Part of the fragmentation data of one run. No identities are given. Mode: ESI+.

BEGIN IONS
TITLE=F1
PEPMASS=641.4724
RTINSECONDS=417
177.124 6
232.078 10
245.158 7
247.085 6
294.206 10
317.204 11
319.232 6
323.193 15
324.225 8
343.221 100
344.228 27
345.213 9
345.239 6
346.207 8
349.241 6
360.160 8
361.227 7
363.215 9
377.159 8
377.339 7
387.237 7
403.329 8
411.365 7
426.187 7
430.104 8
437.353 9
445.376 7
494.290 7
526.292 7
528.196 6
543.216 8
555.432 9
595.267 7
606.496 9
609.281 10
639.238 9
END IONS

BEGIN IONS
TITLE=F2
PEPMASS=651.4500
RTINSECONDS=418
177.054 16
205.161 16
235.134 21
236.139 16
239.246 17
247.083 18
257.100 36
263.156 19
265.095 21
301.149 21
305.252 17
319.229 16
321.234 16
325.095 20
327.118 16
333.151 23
335.135 19
335.170 28
337.205 100
337.231 46
338.205 34
338.235 23
353.193 26
353.266 27
355.215 60
356.203 17
365.250 21
371.224 33
373.225 20
378.102 16
481.346 16
483.272 18
568.275 19
616.448 20
649.377 40
649.446 45
END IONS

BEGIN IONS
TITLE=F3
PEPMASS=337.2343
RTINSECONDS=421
137.133 24
176.139 16
177.128 8
189.087 4
194.151 7
201.165 8
207.106 16
228.089 11
231.086 8
237.086 8
240.148 10
243.224 13
256.264 9
260.234 8
262.220 11
278.249 72
279.262 15
292.272 13
295.197 7
296.259 100
297.068 9
297.259 12
302.207 12
315.160 8
319.277 8
320.101 9
335.188 14
END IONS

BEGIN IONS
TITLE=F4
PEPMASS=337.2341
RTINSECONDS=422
180.134 11
182.150 15
188.133 9
189.164 5
193.050 6
195.093 3
199.062 5
203.105 4
207.133 7
208.106 6
221.118 12
229.075 8
233.222 3
247.077 10
251.216 7
252.082 7
256.323 2
257.264 4
258.267 9
261.223 16
262.993 3
263.153 5
278.243 50
279.239 16
292.256 5
296.259 100
296.302 8
297.257 20
310.274 15
319.194 6
320.194 7
320.268 10
324.195 6
335.191 17
END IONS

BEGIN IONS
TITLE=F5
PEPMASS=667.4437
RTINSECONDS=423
199.071 11
211.062 23
215.183 5
217.086 11
221.225 5
229.075 47
231.091 8
241.066 8
243.091 9
247.086 73
248.086 13
249.184 5
259.100 6
261.099 19
264.137 5
300.291 5
315.133 5
335.185 23
336.187 8
338.229 5
343.169 5
351.252 60
352.248 9
353.199 98
353.266 11
354.203 33
355.215 6
355.244 9
371.210 100
372.214 21
449.268 5
454.360 5
664.440 6
665.385 12
665.427 11
665.470 6
END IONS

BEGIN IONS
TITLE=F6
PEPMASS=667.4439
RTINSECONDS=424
170.995 7
173.146 8
184.080 7
199.061 7
200.130 7
203.110 6
209.061 6
211.065 35
217.073 9
229.074 68
247.085 83
248.089 15
249.093 7
259.094 8
275.076 5
318.058 6
319.218 8
333.189 7
335.190 42
336.192 9
337.207 6
337.229 7
350.198 6
351.253 100
352.259 24
353.200 96
353.264 6
354.207 11
369.168 8
371.207 79
372.213 26
575.030 6
607.069 7
648.399 6
665.411 10
665.462 7
END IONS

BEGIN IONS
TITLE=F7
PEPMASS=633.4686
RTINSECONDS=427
207.098 9
319.224 100
320.227 19
321.230 2
337.234 7
353.199 10
354.201 2
371.211 7
END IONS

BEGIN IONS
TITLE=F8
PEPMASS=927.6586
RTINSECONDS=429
353.204 5
371.208 7
631.424 100
632.426 35
633.425 13
634.419 2
635.414 2
923.011 5
924.042 5
END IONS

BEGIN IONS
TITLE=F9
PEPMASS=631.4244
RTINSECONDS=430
207.100 3
227.151 2
255.214 2
260.104 2
291.234 3
299.016 2
319.223 100
320.230 14
329.241 3
335.188 11
337.101 13
337.240 4
338.107 3
353.196 17
354.210 4
371.209 37
372.214 8
451.777 3
631.429 8
END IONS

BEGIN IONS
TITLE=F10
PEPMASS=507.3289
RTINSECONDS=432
201.124 6
203.141 5
214.114 6
221.149 3
224.075 4
240.904 4
243.119 3
251.196 4
257.227 4
272.168 5
287.200 3
291.187 5
293.239 4
301.208 3
305.283 4
316.045 4
321.228 5
329.196 3
345.194 3
355.153 5
371.218 3
372.207 5
374.213 4
386.318 5
405.230 3
423.276 4
426.243 5
431.242 3
437.073 3
459.089 5
466.322 4
490.561 4
505.320 11
505.377 4
505.605 3
507.326 100
END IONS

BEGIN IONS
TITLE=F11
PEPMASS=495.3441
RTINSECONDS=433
188.137 19
189.163 10
193.116 25
207.095 11
207.141 19
229.069 10
252.165 12
256.238 16
279.274 10
295.103 16
297.064 13
304.668 21
319.230 34
345.236 11
349.239 9
353.197 10
365.159 10
371.208 19
392.665 20
398.205 11
423.826 15
434.221 8
434.273 18
435.223 11
445.362 15
446.197 14
460.955 13
461.805 13
464.271 13
469.233 16
475.217 18
477.336 7
481.246 9
493.277 23
493.316 11
495.339 100
END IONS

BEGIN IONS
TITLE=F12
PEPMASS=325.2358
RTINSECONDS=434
183.111 10
235.193 10
239.123 8
240.018 5
242.247 7
243.010 5
245.975 15
259.012 5
259.315 10
270.273 6
282.312 10
287.187 12
291.112 11
292.138 10
293.209 100
294.214 12
306.210 7
END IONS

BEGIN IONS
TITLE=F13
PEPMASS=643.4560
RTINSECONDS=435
179.114 19
211.135 25
217.164 17
253.155 13
263.169 35
283.204 17
289.147 18
293.214 31
299.258 21
319.222 91
347.220 100
348.223 14
348.298 19
350.237 14
370.202 16
392.292 17
395.245 30
426.030 17
426.497 18
433.246 15
477.376 15
486.191 14
490.295 16
523.022 15
533.283 17
547.327 15
555.217 14
563.083 14
563.227 18
564.370 16
565.218 16
574.877 22
581.263 29
625.400 15
641.265 19
641.318 19
END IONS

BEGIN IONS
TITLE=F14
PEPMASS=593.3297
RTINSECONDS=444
209.126 5
221.135 7
222.112 5
235.176 7
236.145 8
271.077 7
272.131 5
278.099 6
278.150 8
299.137 6
307.192 7
309.144 7
337.215 5
343.048 8
349.223 5
353.133 6
356.058 7
360.172 6
382.370 7
388.107 5
409.286 6
421.258 7
449.280 7
449.318 5
466.817 5
467.333 5
471.296 8
500.324 8
501.277 8
502.409 6
535.110 5
537.366 6
548.333 5
571.330 6
591.376 10
593.328 100
END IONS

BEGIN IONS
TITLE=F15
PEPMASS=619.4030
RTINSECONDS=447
187.149 11
189.164 11
203.187 9
205.104 9
205.194 8
215.177 19
229.073 8
237.222 8
255.206 12
261.186 16
269.232 22
291.199 8
321.241 100
322.241 36
326.157 8
359.229 8
371.207 11
373.243 7
391.244 10
391.336 10
431.378 8
437.337 21
438.350 8
461.273 8
464.156 8
517.211 14
529.230 15
545.217 58
556.267 8
564.851 9
573.204 22
573.228 19
577.227 12
579.364 11
595.255 8
605.227 16
END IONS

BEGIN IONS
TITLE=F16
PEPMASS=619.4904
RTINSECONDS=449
191.120 3
202.170 3
203.179 4
213.159 2
247.173 2
289.213 3
302.100 2
319.223 6
321.240 100
322.243 12
324.148 4
327.093 2
332.165 2
355.210 2
362.221 2
367.253 2
375.738 3
413.263 2
437.337 3
515.317 2
517.241 3
527.214 2
537.223 3
545.223 4
573.219 8
586.280 3
590.360 3
605.233 8
617.364 3
END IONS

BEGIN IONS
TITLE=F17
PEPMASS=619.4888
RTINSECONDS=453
173.095 4
177.163 5
189.164 6
201.165 7
204.113 5
204.179 4
207.095 6
219.214 4
235.117 4
241.039 4
241.220 5
253.101 5
262.187 4
265.126 6
271.205 5
285.225 4
295.223 5
312.202 5
315.109 4
315.207 5
321.239 100
322.239 8
323.179 6
325.159 4
331.231 5
333.236 4
335.982 4
389.331 6
392.347 4
433.304 5
437.341 9
442.227 4
455.992 5
467.380 4
523.232 4
543.198 5
END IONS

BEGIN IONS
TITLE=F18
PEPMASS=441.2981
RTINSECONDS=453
173.096 28
181.110 31
193.124 38
194.155 32
196.090 41
198.101 37
205.084 96
206.093 52
206.202 38
209.127 38
217.198 58
221.114 32
227.146 37
229.125 31
241.077 32
241.124 38
249.132 48
255.196 49
256.112 58
259.202 34
261.148 32
274.156 59
285.271 53
308.202 35
317.174 33
317.201 28
329.254 32
336.188 33
338.045 29
340.322 100
351.171 37
351.298 27
351.803 31
371.171 56
405.251 37
408.236 31
END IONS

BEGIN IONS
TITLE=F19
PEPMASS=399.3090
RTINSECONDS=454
218.161 5
233.150 6
239.089 7
255.204 5
295.166 7
334.251 5
337.182 3
343.223 10
356.157 4
363.178 4
365.232 4
379.300 6
379.825 6
399.309 100
END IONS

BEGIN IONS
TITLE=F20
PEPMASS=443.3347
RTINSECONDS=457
177.165 10
187.152 15
189.093 10
197.092 7
200.110 12
205.087 33
229.158 8
233.128 10
237.166 17
240.140 9
243.211 10
269.226 9
273.235 15
279.207 10
287.197 18
301.186 13
303.199 13
310.993 15
316.236 13
323.275 9
333.235 13
337.206 16
351.277 8
359.332 13
405.313 10
408.338 7
410.240 8
421.269 11
423.314 11
427.334 9
443.335 100
END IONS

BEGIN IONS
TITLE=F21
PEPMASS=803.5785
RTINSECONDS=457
207.136 3
219.134 5
220.143 78
220.181 4
221.142 11
227.073 3
233.151 3
235.130 13
237.145 2
239.139 3
247.174 4
249.150 7
252.134 17
261.146 100
262.151 5
262.238 2
273.214 3
278.160 3
303.007 3
317.181 4
331.221 16
332.231 4
347.211 4
347.256 20
348.168 3
348.223 3
349.234 84
349.271 11
350.236 9
351.241 3
437.344 2
461.006 2
477.331 15
478.333 9
581.848 3
783.462 2
END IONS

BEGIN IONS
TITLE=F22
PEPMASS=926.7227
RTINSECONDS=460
189.164 5
191.177 3
201.166 8
203.180 20
204.182 4
207.174 35
215.179 3
221.190 19
222.197 4
235.169 9
241.195 4
247.168 54
248.170 5
249.191 4
250.193 3
261.187 6
275.200 5
287.200 5
391.336 13
392.344 3
409.349 11
410.354 5
419.331 3
437.340 56
438.345 15
455.351 79
456.355 26
457.362 7
470.341 5
471.302 5
477.332 100
478.337 4
495.349 4
922.012 13
923.012 33
924.017 12
END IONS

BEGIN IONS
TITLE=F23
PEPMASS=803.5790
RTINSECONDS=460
197.128 2
220.141 3
221.115 100
222.120 13
222.171 3
261.143 10
303.226 10
304.229 2
325.212 2
331.223 5
332.230 5
347.216 3
347.255 48
347.986 2
348.258 16
349.234 27
350.238 5
351.255 3
377.265 2
439.317 2
451.325 2
456.349 2
458.358 3
477.329 12
478.342 4
523.298 2
801.407 3
END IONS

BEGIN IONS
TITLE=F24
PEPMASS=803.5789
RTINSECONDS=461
189.160 6
209.116 6
211.150 6
221.115 75
222.118 8
231.134 5
261.148 16
265.088 6
276.098 8
290.241 6
297.181 6
303.228 64
304.250 5
327.234 6
337.123 5
347.210 7
347.256 100
348.260 23
349.237 48
349.291 7
350.238 18
351.246 7
390.198 5
395.251 6
412.309 7
441.319 7
443.151 5
446.380 6
477.334 13
479.320 6
495.361 6
557.273 8
604.007 7
624.488 7
642.307 6
755.497 6
END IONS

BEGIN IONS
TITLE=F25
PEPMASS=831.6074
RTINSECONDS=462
194.116 2
210.146 2
241.138 3
259.198 2
271.155 3
318.204 2
322.307 2
377.228 10
377.266 100
378.268 17
379.271 5
415.353 2
437.331 3
477.332 23
478.329 6
479.294 3
481.323 3
495.337 2
507.271 19
508.273 6
671.586 2
674.281 2
681.818 3
815.670 2
828.632 2
829.492 3
END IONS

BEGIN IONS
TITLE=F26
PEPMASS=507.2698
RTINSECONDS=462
175.130 6
199.063 4
201.165 4
205.132 5
207.145 6
221.117 4
221.154 6
225.074 5
241.102 3
249.137 6
255.232 4
265.200 4
275.979 3
278.049 3
279.178 3
294.171 4
315.197 4
316.302 4
318.205 3
323.189 4
331.100 4
331.231 3
331.261 4
333.192 4
352.263 3
359.184 4
360.252 4
372.260 5
377.221 3
413.346 4
422.323 3
486.373 3
486.403 3
502.525 4
504.337 3
507.269 100
END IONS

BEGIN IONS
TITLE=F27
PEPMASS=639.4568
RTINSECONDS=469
193.120 10
203.069 11
246.144 10
251.232 11
269.129 10
269.187 12
271.249 10
293.215 14
306.161 12
323.094 13
331.221 100
337.167 11
369.184 13
370.181 12
413.298 11
478.242 11
492.398 11
493.193 16
504.205 11
523.255 10
532.230 11
555.268 15
567.206 10
567.266 11
577.227 11
579.214 12
581.268 28
581.381 14
595.262 14
600.382 11
609.269 20
610.342 11
611.328 12
613.270 12
613.321 14
637.388 16
END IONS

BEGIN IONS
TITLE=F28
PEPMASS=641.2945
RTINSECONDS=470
217.046 10
227.195 9
231.188 11
243.131 8
249.158 10
251.140 10
262.179 8
281.234 11
296.266 8
309.222 9
313.269 9
321.240 9
331.222 38
332.246 8
345.205 9
347.253 9
348.257 13
349.238 9
357.270 10
369.171 11
437.332 8
465.299 8
498.196 8
507.235 10
508.254 10
567.248 13
581.268 8
594.254 8
609.266 13
609.305 15
610.272 8
623.242 8
638.489 9
639.234 8
639.325 8
641.289 100
END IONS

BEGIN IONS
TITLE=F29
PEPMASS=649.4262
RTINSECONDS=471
211.055 4
227.125 4
234.111 4
234.131 4
247.125 6
263.157 4
275.134 4
277.229 4
287.069 5
295.149 4
305.158 6
316.197 4
331.181 5
331.230 5
335.214 4
367.161 4
449.281 5
456.399 4
485.393 5
493.281 7
503.166 4
503.312 5
512.309 4
531.335 4
545.376 5
546.270 5
549.364 5
552.213 4
587.372 4
587.455 4
591.246 4
606.392 4
631.447 5
647.371 4
647.449 11
649.434 100
END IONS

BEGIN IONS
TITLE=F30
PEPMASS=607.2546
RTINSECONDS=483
204.029 10
221.115 8
233.074 8
234.040 10
235.161 10
263.186 8
270.228 8
283.142 8
327.177 10
333.205 10
347.249 10
430.331 8
435.234 14
437.337 7
475.211 27
476.241 12
481.281 9
485.239 8
492.250 9
502.239 13
503.236 15
515.200 8
534.219 9
547.229 100
548.245 31
549.245 17
550.256 14
557.372 8
559.226 16
563.273 12
591.260 21
591.486 8
604.405 18
605.364 9
605.423 17
607.253 83
END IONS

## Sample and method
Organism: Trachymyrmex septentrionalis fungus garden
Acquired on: maXis
Material: fungus garden
Extract: dichloromethane/methanol
Method: C18 reversed phase, ESI, maXis Q-TOF
Dataset: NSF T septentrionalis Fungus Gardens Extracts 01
